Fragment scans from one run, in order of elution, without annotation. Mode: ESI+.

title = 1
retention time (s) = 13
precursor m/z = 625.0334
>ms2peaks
331.9545; 1 | 393.9714; 2 | 413.9778; 2 | 415.9727; 2 | 455.9891; 2
475.9939; 2 | 477.9901; 4 | 540.0059; 11 | 541.0076; 1 | 558.0164; 4
622.0288; 100 | 623.0309; 18

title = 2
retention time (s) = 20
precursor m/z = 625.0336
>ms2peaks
331.9551; 2 | 393.9716; 2 | 413.9784; 2 | 415.9733; 2 | 455.9875; 2
475.9946; 2 | 477.9893; 4 | 540.0053; 12 | 541.0094; 1 | 558.0165; 4
622.0289; 100 | 623.0320; 19

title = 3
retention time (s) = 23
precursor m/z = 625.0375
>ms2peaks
331.9545; 2 | 351.9613; 1 | 393.9720; 3 | 413.9778; 2 | 415.9741; 2
455.9879; 3 | 457.9836; 1 | 475.9952; 3 | 477.9899; 5 | 540.0064; 13
541.0092; 2 | 558.0167; 4 | 622.0289; 100 | 623.0318; 17

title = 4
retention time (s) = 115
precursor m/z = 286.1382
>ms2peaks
83.0610; 5 | 104.0535; 11 | 110.0719; 100 | 111.0740; 7 | 129.1026; 5
133.0327; 15 | 150.0591; 9 | 155.0932; 36 | 176.0836; 10 | 221.1047; 12
248.1147; 5 | 249.0992; 19 | 260.1160; 7 | 266.1250; 16

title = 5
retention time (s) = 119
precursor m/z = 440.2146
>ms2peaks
110.0721; 100 | 143.1186; 43 | 199.1094; 30 | 217.1189; 54 | 221.1050; 16
227.1036; 39 | 235.1205; 13 | 249.0992; 14 | 267.1106; 26 | 355.1622; 20
356.1447; 19 | 378.1384; 15 | 396.1529; 26 | 424.1475; 17

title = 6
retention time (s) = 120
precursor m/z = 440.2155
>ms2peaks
110.0722; 100 | 143.1191; 49 | 171.1127; 30 | 199.1085; 44 | 217.1196; 81
221.1038; 31 | 227.1030; 46 | 235.1205; 21 | 249.1011; 16 | 267.1094; 30
355.1630; 17 | 356.1451; 33 | 396.1507; 34 | 424.1496; 17

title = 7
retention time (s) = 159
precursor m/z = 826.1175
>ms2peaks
146.0609; 3 | 188.0715; 34 | 189.0745; 5 | 205.0977; 13 | 206.1005; 2
540.0043; 2 | 622.0286; 100 | 623.0309; 14 | 624.0317; 2

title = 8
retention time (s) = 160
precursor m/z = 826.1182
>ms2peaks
146.0603; 3 | 188.0710; 32 | 189.0751; 4 | 205.0976; 15 | 206.1013; 2
540.0012; 2 | 622.0288; 100 | 623.0308; 15 | 624.0317; 3

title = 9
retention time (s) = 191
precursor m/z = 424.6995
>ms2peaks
103.0549; 5 | 120.0814; 100 | 121.0848; 10 | 140.0823; 4 | 158.0929; 4
173.0568; 6 | 175.1196; 11 | 191.1189; 10 | 212.1397; 3 | 219.1138; 3
255.1460; 20 | 272.1728; 6 | 288.0835; 7 | 343.2093; 12

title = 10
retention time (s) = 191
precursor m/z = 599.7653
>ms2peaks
136.0764; 100 | 137.0793; 10 | 173.0565; 8 | 175.0717; 10 | 203.0672; 6
234.1449; 9 | 235.1455; 12 | 302.0997; 11 | 345.1796; 7 | 348.1193; 19
362.2042; 5 | 366.1291; 7 | 373.1362; 8 | 433.2419; 6

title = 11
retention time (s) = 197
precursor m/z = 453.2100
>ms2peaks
120.0815; 100 | 121.0847; 12 | 129.1027; 8 | 158.0937; 8 | 173.0565; 6
175.1195; 18 | 177.1030; 85 | 178.1057; 11 | 205.0975; 16 | 255.1460; 37
272.1728; 11 | 288.0816; 10 | 343.2092; 27 | 344.2123; 6

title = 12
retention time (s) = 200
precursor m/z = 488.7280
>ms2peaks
120.0813; 100 | 121.0845; 10 | 129.0666; 5 | 175.1196; 12 | 177.1029; 13
191.1184; 6 | 205.0977; 5 | 255.1461; 28 | 272.1726; 8 | 276.1346; 8
288.0835; 8 | 343.2095; 25 | 344.2118; 5 | 458.2360; 13

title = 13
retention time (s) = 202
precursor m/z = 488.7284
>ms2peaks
120.0813; 100 | 121.0847; 10 | 129.0664; 5 | 158.0928; 5 | 175.1196; 12
177.1026; 13 | 191.1189; 5 | 205.0980; 5 | 255.1459; 28 | 272.1728; 9
276.1352; 8 | 288.0836; 8 | 343.2096; 23 | 458.2358; 11

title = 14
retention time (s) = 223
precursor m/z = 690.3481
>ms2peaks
86.0971; 15 | 157.0980; 12 | 157.1341; 14 | 167.0821; 11 | 185.0925; 28
185.1290; 27 | 233.0965; 12 | 243.1329; 12 | 251.1070; 28 | 268.1300; 18
286.1418; 17 | 435.1916; 100 | 436.1952; 21 | 506.2302; 17

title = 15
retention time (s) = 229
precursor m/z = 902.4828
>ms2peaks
286.1772; 20 | 304.1511; 68 | 357.2134; 14 | 375.1885; 40 | 397.2090; 42
415.2189; 53 | 468.2456; 22 | 486.2558; 49 | 528.3027; 43 | 571.3447; 14
581.3296; 26 | 599.3393; 100 | 600.3426; 32 | 902.4819; 33

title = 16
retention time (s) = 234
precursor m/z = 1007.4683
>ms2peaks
223.1088; 11 | 251.1034; 12 | 287.1376; 5 | 380.1463; 23 | 381.1486; 8
398.1672; 17 | 493.2280; 6 | 497.2330; 6 | 515.2462; 100 | 516.2486; 23
517.2513; 5 | 628.3284; 12 | 890.3885; 6 | 1007.4669; 32

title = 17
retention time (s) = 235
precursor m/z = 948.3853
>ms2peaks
245.0775; 80 | 273.0724; 55 | 356.1109; 21 | 374.1202; 38 | 402.1154; 100
403.1187; 21 | 531.1581; 79 | 600.1765; 19 | 683.2150; 33 | 701.2257; 34
772.2629; 70 | 773.2665; 26 | 894.3448; 70 | 895.3462; 30

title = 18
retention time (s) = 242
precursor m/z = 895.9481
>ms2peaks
223.1090; 62 | 229.1562; 12 | 251.1039; 68 | 380.1465; 100 | 381.1489; 22
398.1678; 13 | 475.2263; 27 | 493.2292; 21 | 649.8385; 30 | 650.3399; 23
689.3572; 23 | 706.3796; 12 | 802.4429; 15 | 895.9499; 19

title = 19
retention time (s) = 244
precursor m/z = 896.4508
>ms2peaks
223.1087; 65 | 229.1550; 12 | 251.1036; 67 | 380.1466; 100 | 381.1492; 18
475.2264; 29 | 493.2299; 24 | 497.2372; 12 | 649.8383; 30 | 650.3416; 24
689.3563; 23 | 706.3814; 13 | 802.4376; 15 | 896.4510; 16

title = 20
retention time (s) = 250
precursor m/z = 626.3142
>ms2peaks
86.0969; 7 | 132.1014; 5 | 136.0762; 37 | 137.0777; 4 | 201.1239; 30
202.1275; 4 | 229.1190; 10 | 251.1013; 4 | 295.1650; 6 | 478.9924; 4
541.0087; 12 | 559.0175; 4 | 623.0313; 100 | 624.0341; 29

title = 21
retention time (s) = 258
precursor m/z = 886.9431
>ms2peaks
86.0975; 26 | 187.1444; 22 | 213.0874; 36 | 270.1087; 28 | 287.1363; 42
370.1708; 26 | 398.1682; 100 | 399.1709; 23 | 497.2371; 43 | 821.8912; 23
830.3994; 41 | 830.9017; 32 | 831.4048; 22 | 886.9434; 79

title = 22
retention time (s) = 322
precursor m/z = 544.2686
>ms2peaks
120.0824; 1 | 184.0736; 3 | 508.2492; 1 | 526.2565; 2 | 527.2552; 1
538.2518; 1 | 541.2584; 1 | 542.2430; 2 | 544.2682; 100

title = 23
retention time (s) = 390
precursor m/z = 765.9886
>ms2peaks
86.0964; 2 | 104.1077; 43 | 146.9824; 5 | 184.0737; 4 | 313.2766; 5
459.2502; 81 | 460.2529; 19 | 461.2520; 5 | 496.3390; 5 | 515.3172; 3
518.3223; 100 | 519.3252; 26 | 520.3320; 5 | 762.9879; 2

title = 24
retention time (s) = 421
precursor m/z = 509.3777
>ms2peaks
86.0980; 15 | 98.9848; 8 | 104.1076; 100 | 125.0006; 18 | 155.0110; 17
166.0628; 7 | 173.0226; 9 | 184.0743; 91 | 185.0775; 5 | 253.2552; 5
327.2896; 40 | 328.2913; 7 | 337.2748; 34 | 509.3794; 15

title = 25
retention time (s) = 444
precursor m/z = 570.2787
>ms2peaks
104.1088; 3 | 124.9378; 5 | 142.9485; 6 | 184.0718; 4 | 456.2096; 4
465.2348; 86 | 466.2389; 20 | 467.2390; 4 | 483.2461; 100 | 484.2480; 23
485.2452; 6 | 513.2988; 4 | 570.2770; 16

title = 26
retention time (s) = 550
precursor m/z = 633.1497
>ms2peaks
184.0750; 4 | 184.8872; 4 | 264.2691; 7 | 265.2723; 4 | 282.2810; 4
633.1518; 100

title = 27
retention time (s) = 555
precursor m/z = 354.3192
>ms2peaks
75.0262; 5 | 82.0664; 5 | 86.0978; 11 | 98.9838; 7 | 117.0747; 5
124.9994; 20 | 184.0742; 100 | 185.0807; 9 | 264.2695; 76 | 265.2730; 19

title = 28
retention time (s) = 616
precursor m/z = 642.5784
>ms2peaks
90.9771; 10 | 184.8905; 10 | 264.2640; 8 | 642.5813; 100

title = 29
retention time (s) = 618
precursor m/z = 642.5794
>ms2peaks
158.9644; 8 | 184.8888; 8 | 200.9541; 10 | 216.9222; 11 | 226.9547; 12
264.2763; 10 | 284.8132; 9 | 640.9053; 6 | 642.5786; 100

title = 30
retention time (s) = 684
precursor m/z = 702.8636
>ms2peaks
90.9775; 9 | 158.9653; 24 | 162.0551; 3 | 184.0736; 19 | 226.9519; 100
294.9429; 8 | 335.1824; 7 | 362.9283; 14 | 430.9144; 6 | 700.5842; 3

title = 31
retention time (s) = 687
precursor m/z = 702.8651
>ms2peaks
90.9761; 7 | 123.0397; 3 | 134.0208; 3 | 158.9644; 21 | 184.0724; 16
226.9528; 100 | 227.9583; 3 | 294.9405; 4 | 362.9297; 9 | 430.9163; 5

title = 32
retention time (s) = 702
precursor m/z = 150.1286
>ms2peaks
91.0539; 33 | 96.0813; 43 | 98.0842; 58 | 106.0635; 41 | 107.0742; 100
108.0756; 30 | 111.0928; 42 | 122.1000; 72 | 125.1078; 71 | 150.1317; 72

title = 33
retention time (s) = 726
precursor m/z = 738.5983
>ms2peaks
158.9650; 3 | 226.9514; 3 | 667.5220; 1 | 670.6119; 100 | 671.6140; 57
672.6194; 12 | 673.6161; 2

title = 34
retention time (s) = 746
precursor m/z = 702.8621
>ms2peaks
90.9772; 5 | 158.9648; 25 | 184.0742; 14 | 226.9523; 100 | 227.9563; 4
228.9555; 1 | 294.9391; 5 | 362.9265; 18 | 363.9329; 1 | 430.9137; 9
498.8995; 2

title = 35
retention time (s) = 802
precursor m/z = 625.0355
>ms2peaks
331.9561; 1 | 393.9714; 3 | 413.9768; 2 | 415.9729; 1 | 455.9878; 2
475.9946; 2 | 477.9890; 5 | 540.0070; 12 | 541.0094; 2 | 558.0172; 4
622.0290; 100 | 623.0317; 18

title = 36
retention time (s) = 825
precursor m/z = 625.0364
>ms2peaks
331.9553; 2 | 393.9716; 2 | 413.9785; 2 | 415.9733; 2 | 455.9887; 2
475.9933; 2 | 477.9895; 5 | 540.0060; 12 | 541.0085; 2 | 558.0164; 4
622.0284; 100 | 623.0315; 18

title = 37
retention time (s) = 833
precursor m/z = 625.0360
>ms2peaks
331.9547; 1 | 393.9714; 2 | 413.9784; 1 | 415.9740; 2 | 455.9886; 2
475.9935; 2 | 477.9898; 4 | 540.0063; 11 | 541.0090; 1 | 558.0163; 4
622.0287; 100 | 623.0319; 18

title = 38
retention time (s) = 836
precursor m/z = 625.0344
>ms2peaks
331.9550; 2 | 351.9618; 1 | 393.9713; 3 | 413.9768; 2 | 415.9728; 2
455.9884; 2 | 475.9924; 3 | 477.9897; 5 | 540.0069; 13 | 541.0085; 2
558.0162; 4 | 622.0292; 100 | 623.0318; 18

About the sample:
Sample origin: Kyphosus
Acquired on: maXis
Study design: Untargeted LC-MS/MS of digesta from gut subsections of Kyphosus fish (stomach, midgut, hindgut, pyloric caeca) to describe how gut metabolomes change along the gastrointestinal tract. The design is observational, with five fish sampled at several gut positions, paired with 16S microbiota profiling.
Extract: 50% MeOH/H2O
Method: polar C18, ESI positive, DDA, maXis HD
Gut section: pyloric caeca
Material: gut digesta
Project: Fishgut Samples from Kona June 2019
Keywords: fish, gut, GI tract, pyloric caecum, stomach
